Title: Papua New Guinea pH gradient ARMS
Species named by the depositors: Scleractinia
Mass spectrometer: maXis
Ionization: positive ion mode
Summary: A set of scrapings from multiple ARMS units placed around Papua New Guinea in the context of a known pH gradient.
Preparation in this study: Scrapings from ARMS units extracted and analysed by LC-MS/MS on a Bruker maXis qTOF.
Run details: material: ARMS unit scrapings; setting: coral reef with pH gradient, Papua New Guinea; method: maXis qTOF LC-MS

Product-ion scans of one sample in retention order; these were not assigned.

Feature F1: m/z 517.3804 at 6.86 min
vs >50%:
517.374
m 5-20%:
515.324	514.796	479.301	475.270	471.249	471.187	460.300	450.282	450.210	449.276	448.210	423.192	415.839	405.242	405.202	388.236	370.089	367.285	359.194	351.253	347.210	345.203	341.174	337.127	323.091	246.938	235.077	226.953	205.080	194.937	183.144	183.123	165.072	149.130	103.037

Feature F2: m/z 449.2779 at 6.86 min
vs >50%:
422.231	417.147	414.245	412.259	401.153	394.856	384.259	381.241	378.193	377.183	366.193	366.164	349.227	349.134	337.178	335.166	304.909	294.009	262.062	224.096	223.093	207.066	164.089	154.092	135.080	132.990	107.959
s 20-50%:
447.297	445.741	394.248	356.220	288.186	237.047	204.072	170.109	134.999

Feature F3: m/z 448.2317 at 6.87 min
vs >50%:
422.238	414.225	412.240	401.193	401.161	394.235	384.246	384.184	377.218	365.140	352.160	351.193	347.165	346.221	345.236	343.216	342.200	335.164	315.127	274.184	261.221	246.909	235.007	234.035	232.133	228.147	223.098	214.039	211.030	209.006	203.075	202.083	165.997	158.962	131.080	113.061

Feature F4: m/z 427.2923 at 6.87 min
vs >50%:
161.132
s 20-50%:
299.193	271.203	147.118	95.086
m 5-20%:
411.265	367.162	325.129	279.162	272.205	266.871	253.195	239.141	217.138	213.129	203.100	199.152	189.093	177.122	177.092	173.128	172.124	169.102	162.133	162.091	157.058	155.084	149.130	137.132	137.099	128.028	119.091	109.066	107.084	105.067	93.074

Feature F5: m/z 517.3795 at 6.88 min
vs >50%:
517.372
s 20-50%:
471.242
m 5-20%:
515.437	515.341	515.071	496.191	491.264	478.268	472.250	467.191	455.113	450.294	420.694	397.105	388.244	387.150	379.246	363.241	340.299	339.286	332.146	330.093	309.037	282.899	277.220	248.918	232.102	226.955	214.914	211.140	211.091	203.089	163.163	162.117	142.944	109.101

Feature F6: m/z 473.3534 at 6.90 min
vs >50%:
458.384	409.322	393.197	391.277	387.319	381.202	344.889	341.188	309.174	288.899	272.900	254.174	241.090	229.199	189.118	181.036
s 20-50%:
471.235	456.792	417.179	405.269	400.225	397.296	377.272	319.196	304.242	299.967	297.006	287.882	263.908	261.135	221.123	215.112	163.058	161.130

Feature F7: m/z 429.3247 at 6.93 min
vs >50%:
301.219	121.101
s 20-50%:
358.271	356.266	314.090	311.295	302.216	292.231	283.205	281.195	256.212	255.217	255.173	244.922	227.184	201.135	189.165	181.160	174.131	166.074	165.088	163.110	163.077	161.132	161.110	158.056	149.135	137.060	133.101	117.067	109.099
m 5-20%:
285.198	283.177	211.144	173.084	156.080

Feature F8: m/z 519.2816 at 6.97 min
vs >50%:
517.373
m 5-20%:
517.264	516.373	480.325	479.308	475.281	474.249	473.272	458.363	453.298	452.273	451.279	443.848	439.194	436.150	430.247	428.243	417.248	411.257	405.454	404.177	379.153	365.182	337.149	324.947	316.864	278.047	269.237	263.126	254.990	251.093	247.053	236.150	200.154	199.068	107.969

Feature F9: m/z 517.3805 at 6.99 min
vs >50%:
514.407	496.457	477.272	473.266	470.401	465.322	457.192	366.876	349.171	348.168	334.854	246.028	236.157	233.128	226.977	215.147	145.099	123.081
s 20-50%:
515.306	496.391	475.212	464.288	456.120	398.050	387.264	385.172	335.124	331.157	280.201	262.919	252.147	251.130	246.060	239.147	237.154	194.939

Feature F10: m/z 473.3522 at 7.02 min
vs >50%:
471.345	455.252	429.152	402.228	342.872	328.207	327.962	307.932	275.165	272.912	224.908	191.170	181.094	169.030	111.080
s 20-50%:
471.298	361.153	355.066	346.890	298.898	200.959

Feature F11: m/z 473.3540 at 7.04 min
vs >50%:
473.350
m 5-20%:
471.264	441.113	434.297	433.145	431.179	428.221	424.835	416.885	415.152	405.216	391.186	387.334	386.825	378.203	367.184	357.174	347.143	331.225	311.888	297.112	290.915	271.976	266.883	255.183	252.883	245.136	212.951	189.027	177.160	173.076	168.062	134.998	121.103
w <5%:
133.095

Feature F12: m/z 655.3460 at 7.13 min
vs >50%:
653.400	652.202	605.932	597.293	591.223	555.786	551.272	503.269	501.266	496.851	434.847	425.261	385.202	378.652	367.177	353.310	345.213	340.262	339.234	339.044	319.135	316.148	311.157	305.193	299.146	297.242	287.169	270.973	266.146	226.947	223.086	185.083	177.105	171.071	127.075	90.977

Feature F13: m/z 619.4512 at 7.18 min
vs >50%:
601.340	539.252	429.274	405.419	394.165	359.191	350.878	349.236	322.188	321.177	318.195	301.217	277.195	275.165	225.162	220.932	215.961	189.122	158.969	157.089	148.117	146.109	137.131	135.081	133.094	121.070	109.099
s 20-50%:
531.218	398.806	398.198	355.230	263.182	233.154	207.133	162.088	119.083

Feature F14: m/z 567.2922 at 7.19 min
vs >50%:
565.368	565.327	563.337	562.517	547.358	509.116	507.092	499.338	404.908	401.152	362.906	361.183	347.135	322.203	321.182	320.341	317.100	295.101	294.978	262.928	231.184	226.949	225.144	158.964	135.105	135.000	133.983	90.971
s 20-50%:
558.054	545.321	525.228	515.304	485.177	435.243	340.867	308.173

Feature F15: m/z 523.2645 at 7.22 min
vs >50%:
521.329	499.207	486.373	477.290	465.336	465.280	455.305	438.293	437.314	432.823	387.148	380.100	321.177	311.025	309.889	282.910	274.916	220.937	215.095	203.169	190.926	188.921	181.082
s 20-50%:
518.765	518.406	485.180	484.369	481.360	463.324	463.271	437.330	403.269	391.290	371.109	275.891	206.136

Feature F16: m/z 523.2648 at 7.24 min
vs >50%:
481.365	478.290	396.852	385.879	372.252	354.213	352.175	313.208	288.071	266.046	228.972	208.937
s 20-50%:
521.347	489.317	483.374	482.351	465.309	405.065	400.177	395.176	394.892	393.292	387.864	386.282	385.172	378.878	371.185	345.240	338.960	329.212	322.847	321.172	293.211	220.939	211.146	184.077

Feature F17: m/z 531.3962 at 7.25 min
vs >50%:
529.318	529.246	515.279	485.187	465.287	346.143	335.240	334.894	333.148	330.213	328.937	281.138	279.089	274.899	262.928	259.183	228.942	194.937	181.082	161.087
s 20-50%:
529.113	523.293	475.131	445.232	430.321	411.197	355.143

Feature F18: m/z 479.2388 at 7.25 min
vs >50%:
440.290	439.275	338.019	331.704	257.187
s 20-50%:
477.194	475.131	463.229	461.252	441.303	439.147	427.041	419.344	414.342	396.971	375.249	369.068	347.244	343.217	343.191	329.204	262.935	255.091	248.071	235.126	221.152	218.956	175.151	173.079	170.086	158.970	145.053
m 5-20%:
476.451	239.092

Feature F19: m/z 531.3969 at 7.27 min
vs >50%:
470.379	299.122	288.185	272.903	262.924	253.175	107.975
s 20-50%:
529.366	527.489	513.243	485.252	473.345	459.360	459.330	459.240	420.824	418.879	409.209	369.144	349.267	347.881	347.180	342.899	333.268	324.898	315.123	301.177	258.913	249.112	242.932	203.103	194.997
m 5-20%:
529.470	207.088

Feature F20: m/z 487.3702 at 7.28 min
vs >50%:
471.096	467.229	466.274	465.299	448.283	447.293	447.279	443.134	356.227	278.906	217.072	217.046
s 20-50%:
485.287	485.173	465.265	445.265	429.334	392.234	377.047	376.873	350.861	329.251	329.215	327.102	305.145	300.915	299.946	288.922	252.950	230.915	200.968	176.155	159.113	146.979	90.979
m 5-20%:
223.752

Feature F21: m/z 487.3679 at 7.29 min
vs >50%:
447.289
s 20-50%:
465.296	454.872	448.299	431.288	311.130	300.909	220.924	201.120
m 5-20%:
467.286	459.540	452.159	443.232	439.152	425.332	423.295	417.256	400.934	379.072	368.197	365.148	353.158	341.262	301.154	301.123	299.034	297.147	288.926	284.952	282.160	272.217	255.082	211.097	200.954	187.092	161.095

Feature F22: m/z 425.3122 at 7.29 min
vs >50%:
163.148	121.064
s 20-50%:
147.081
m 5-20%:
389.280	383.186	369.202	323.234	295.195	283.212	267.083	266.897	256.170	229.156	213.120	209.147	187.116	178.142	174.101	173.094	163.110	162.097	159.088	149.134	149.094	148.078	139.116	135.115	135.079	123.074	121.102	119.082	109.102	109.066	107.084	105.068	95.081

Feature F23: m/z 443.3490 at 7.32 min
vs >50%:
316.911	307.044	302.136	230.209	215.153	159.116	149.096	137.132	135.094	133.100	125.054	121.097
s 20-50%:
427.272	425.267	411.472	408.751	405.214	404.229	388.982	377.350	377.319	370.289	357.187	341.270	333.109	331.100	293.225	273.223	271.210	234.992	223.137	201.169	197.122	182.147	171.115	115.085

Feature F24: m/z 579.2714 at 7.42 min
vs >50%:
535.269
s 20-50%:
536.266	311.241
m 5-20%:
577.436	577.393	577.187	576.341	539.547	537.708	537.259	535.500	521.114	508.282	507.215	506.220	505.262	483.369	481.175	473.276	466.361	447.237	378.262	374.936	360.870	356.881	330.925	313.134	306.085	288.908	263.151	260.887	246.950	237.930	223.092	220.933	168.933

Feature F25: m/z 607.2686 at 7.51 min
vs >50%:
589.257	580.248	579.270	561.249	547.272	519.254	491.318	478.238	472.199	456.155	453.159	448.839	448.245	365.285	350.888	347.200	339.148	336.959	323.202	301.213	285.204	270.898	200.950	181.074
s 20-50%:
605.469	586.825	580.291	560.325	547.236	480.339	386.186	338.854	327.186	307.180	288.920	226.955

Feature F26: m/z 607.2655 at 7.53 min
vs >50%:
579.267	323.190
s 20-50%:
605.428	605.193	593.286	584.785	580.260	571.392	547.235	529.227	520.250	501.239	470.141	469.175	454.841	454.242	453.152	446.223	392.352	388.847	355.090	337.920	335.181	331.216	326.915	324.193	319.210	307.123	304.905	291.251	275.163	253.190	236.131	200.952	158.965	119.086

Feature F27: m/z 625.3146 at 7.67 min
vs >50%:
623.375	623.326	566.268	565.283	560.287	554.845	553.266	552.271	550.325	461.372	355.289	292.115	288.921	281.158	265.994	262.922	243.935	226.951	220.933	212.171	158.965	151.029	135.003	90.972
s 20-50%:
598.091	551.259	538.244	519.815	488.793	479.243	439.827	411.116	374.898	360.171	305.156	107.965

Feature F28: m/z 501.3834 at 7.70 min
vs >50%:
499.335	463.310	463.268	458.308	401.309	394.844	373.136	366.156	364.198	329.143	294.887	291.197	282.909	191.143	175.952	158.964	152.943	101.036
s 20-50%:
499.522	496.302	433.200	425.989	389.257	383.218	378.166	333.040	301.140	268.923	226.953

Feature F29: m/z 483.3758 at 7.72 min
vs >50%:
381.210	341.232	321.283	128.945
s 20-50%:
481.376	481.324	481.272	465.223	460.876	452.345	436.166	422.230	410.301	400.145	398.904	366.872	344.394	319.271	310.926	262.919	230.166	226.954	220.925	194.940	129.984	121.104	104.104
m 5-20%:
163.152

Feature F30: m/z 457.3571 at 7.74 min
vs >50%:
455.292	413.164	393.161	331.204	315.219	314.202	296.192	295.192	179.057	137.065
s 20-50%:
455.372	417.325	412.299	389.260	389.170	348.105	332.219	315.187	313.196	283.100	274.188	261.141	188.106	164.932	144.929	140.115	121.104
m 5-20%:
192.936

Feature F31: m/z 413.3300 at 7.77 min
vs >50%:
413.325
s 20-50%:
331.215	134.068
m 5-20%:
411.298	396.218	329.234	313.202	301.150	299.213	226.000	180.956	162.939	137.132	131.080
w <5%:
397.237	298.934

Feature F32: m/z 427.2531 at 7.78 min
vs >50%:
301.137	167.101	161.140	133.107
s 20-50%:
425.308	408.288	383.206	372.148	356.149	347.184	338.246	319.150	316.119	315.120	311.285	302.141	281.231	277.111	273.180	232.931	220.948	191.184	189.012	185.140	168.114	163.153	163.114	161.095	158.970	154.092	127.118	119.082	113.099	111.083	111.043	110.103

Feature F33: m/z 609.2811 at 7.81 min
vs >50%:
609.272
s 20-50%:
593.247	591.269	445.372	200.951
m 5-20%:
607.264	592.267	590.315	579.237	577.261	574.643	559.256	550.275	550.242	549.272	549.239	505.250	470.838	468.328	403.161	389.135	370.197	367.182	362.942	356.859	352.194	339.181	326.157	305.104	304.941	304.069	303.913	277.182	272.920	266.962	226.953

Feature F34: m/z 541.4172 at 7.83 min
vs >50%:
200.951
s 20-50%:
534.549	500.083	499.207	395.486	392.925	379.286	364.362	360.890	271.148	271.099	255.067	254.047	248.075	236.912	228.903	181.082
m 5-20%:
539.451	382.918

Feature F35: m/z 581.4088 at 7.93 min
vs >50%:
109.101
s 20-50%:
525.331	347.246	327.170	301.191	286.158	278.201	265.189	264.180	263.180	263.132	259.147	249.161	235.142	224.155	222.141	220.122	219.111	215.141	211.151	199.148	191.172	189.095	186.135	185.132	160.121	159.118	157.099	149.091	146.104	145.103	143.087	135.079	119.085	106.073	105.068

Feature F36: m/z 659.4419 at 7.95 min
vs >50%:
159.082	109.100
s 20-50%:
659.442	411.259	304.174	290.198	265.197	253.161	251.179	225.125	213.126	209.133	199.112	197.131	195.115	185.131	183.116	173.133	161.095	157.102	149.093	147.079	135.081	133.065	127.109	125.093	119.084	113.060	110.105
m 5-20%:
331.249	257.191	247.154	236.125	208.126	187.109	143.086

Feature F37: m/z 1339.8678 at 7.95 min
vs >50%:
681.407
s 20-50%:
682.414
m 5-20%:
683.514	683.415
w <5%:
1291.856	1280.265	1240.389	1166.529	1030.314	1028.093	1022.338	946.636	702.854	700.603	687.840	686.139	685.858	685.420	684.639	684.413	684.087	683.596	682.583	682.302	682.063	679.010	670.135	226.953	200.951

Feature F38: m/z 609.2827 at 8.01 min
vs >50%:
592.269	591.256	200.951
s 20-50%:
606.419	593.258	591.355	561.206	559.243	553.294	549.249	532.233	531.247	530.717	522.291	515.250	513.397	513.220	475.283	336.920	292.894	272.989	252.903	226.952	177.126	158.965
m 5-20%:
606.228	605.434	580.281	578.245	560.245	550.253	540.241	514.263	503.180	494.260	123.116

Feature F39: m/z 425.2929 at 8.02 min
vs >50%:
220.934
s 20-50%:
369.205	359.167	341.869	315.115	301.133	295.092	293.051	238.956	189.017	184.075	172.085	171.003	158.957	95.085
m 5-20%:
423.139	141.982

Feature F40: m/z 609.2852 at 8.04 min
vs >50%:
591.264	200.951
s 20-50%:
592.258	551.251	531.246	336.914	310.920	292.183
m 5-20%:
607.258	607.224	606.395	560.220	559.223	550.243	542.205	541.223	534.870	530.388	515.262	486.219	460.864	395.901	337.932	337.120	333.291	331.237	331.201	309.202	299.189	277.218	221.099	209.049	201.951	171.115	158.963	129.067
